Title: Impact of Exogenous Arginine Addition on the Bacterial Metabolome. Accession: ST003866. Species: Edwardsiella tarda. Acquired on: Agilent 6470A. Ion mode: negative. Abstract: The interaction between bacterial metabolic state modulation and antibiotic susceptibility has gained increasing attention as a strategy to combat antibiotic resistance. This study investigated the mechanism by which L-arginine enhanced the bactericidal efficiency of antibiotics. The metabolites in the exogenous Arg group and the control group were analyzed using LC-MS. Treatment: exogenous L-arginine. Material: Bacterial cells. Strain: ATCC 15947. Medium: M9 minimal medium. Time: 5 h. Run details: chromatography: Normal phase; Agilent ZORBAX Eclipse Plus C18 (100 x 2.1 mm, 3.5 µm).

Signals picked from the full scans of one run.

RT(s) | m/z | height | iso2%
502 | 271.227 | 3.7e5 | -
502 | 226.965 | 1.5e6 | 15
502 | 556.289 | 1.0e6 | -
503 | 294.953 | 7.5e5 | -
503 | 582.305 | 7.9e5 | -
504 | 481.269 | 4.2e5 | -
505 | 106.061 | 2.0e6 | -
505 | 106.065 | 1.6e6 | -
505 | 112.990 | 4.1e5 | -
506 | 576.185 | 5.7e5 | -
506 | 696.197 | 2.3e6 | -
506 | 832.171 | 5.9e5 | -
506 | 115.942 | 5.3e5 | -
507 | 764.185 | 1.1e6 | -
507 | 622.191 | 7.1e5 | -
507 | 116.950 | 3.7e5 | -
507 | 482.204 | 2.4e6 | 37
507 | 554.203 | 1.3e6 | -
507 | 1007.458 | 1.0e6 | -
507 | 578.179 | 9.8e5 | -
507 | 428.255 | 6.7e5 | -
507 | 138.018 | 5.1e5 | -
507 | 1075.446 | 4.9e5 | -
507 | 900.162 | 4.2e5 | -
507 | 1318.720 | 3.8e5 | -
507 | 690.180 | 3.5e5 | -
507 | 492.028 | 3.4e5 | -
507 | 509.223 | 1.3e6 | -
507 | 123.058 | 7.2e5 | -
507 | 130.970 | 5.3e5 | -
507 | 618.180 | 3.6e5 | -
507 | 212.376 | 3.3e5 | -
508 | 106.312 | 2.7e6 | -
508 | 426.877 | 2.5e6 | -
508 | 421.642 | 2.5e6 | -
508 | 939.472 | 2.1e6 | 18
508 | 425.084 | 1.4e6 | -
508 | 451.282 | 1.2e6 | -
508 | 426.858 | 9.5e5 | -
508 | 1296.739 | 7.2e5 | -
508 | 224.828 | 7.2e5 | -
508 | 558.213 | 4.6e5 | -
508 | 564.165 | 4.3e5 | -
508 | 106.316 | 4.1e5 | -
508 | 196.037 | 2.8e6 | -
508 | 1274.756 | 1.1e6 | -
508 | 106.315 | 9.2e5 | -
508 | 109.242 | 6.4e5 | -
508 | 522.177 | 5.0e5 | -
508 | 140.010 | 4.9e5 | -
508 | 106.563 | 3.8e5 | -
508 | 508.199 | 3.8e5 | -
508 | 363.194 | 3.6e5 | -
508 | 482.250 | 2.6e6 | -
508 | 1300.770 | 1.6e6 | -
508 | 965.486 | 1.6e6 | -
508 | 1322.752 | 7.8e5 | -
508 | 422.639 | 5.7e5 | -
508 | 134.893 | 5.7e5 | -
508 | 115.896 | 5.5e5 | -
508 | 128.034 | 4.6e5 | -
509 | 438.262 | 2.5e6 | -
509 | 112.819 | 6.6e5 | -
509 | 1033.474 | 6.3e5 | -
509 | 1344.734 | 6.1e5 | -
509 | 498.282 | 5.1e5 | -
509 | 115.039 | 4.0e5 | -
509 | 214.048 | 2.0e6 | -
509 | 451.437 | 1.0e6 | -
509 | 1326.786 | 8.0e5 | -
509 | 880.496 | 6.6e5 | -
509 | 130.915 | 5.6e5 | -
510 | 453.132 | 2.4e6 | -
510 | 447.419 | 2.4e6 | -
510 | 454.146 | 6.7e5 | -
510 | 224.825 | 6.5e5 | -
510 | 448.413 | 5.9e5 | -
510 | 1348.768 | 5.7e5 | -
510 | 492.268 | 4.1e5 | -
510 | 923.515 | 2.6e6 | -
510 | 112.816 | 2.0e6 | -
510 | 991.502 | 7.9e5 | -
510 | 604.195 | 7.2e5 | -
510 | 906.513 | 6.2e5 | -
510 | 1059.489 | 5.9e5 | -
510 | 114.061 | 3.3e5 | -
511 | 508.267 | 3.0e6 | -
511 | 479.240 | 2.3e6 | -
511 | 508.220 | 1.7e6 | -
511 | 722.213 | 1.7e6 | -
511 | 580.220 | 1.0e6 | -
511 | 535.240 | 6.9e5 | -
511 | 115.922 | 6.8e5 | -
511 | 439.265 | 6.4e5 | -
511 | 223.027 | 5.8e5 | -
511 | 510.217 | 5.7e5 | -
511 | 129.562 | 5.2e5 | -
511 | 113.813 | 5.0e5 | -
511 | 468.271 | 4.4e5 | -
511 | 524.298 | 3.8e5 | -
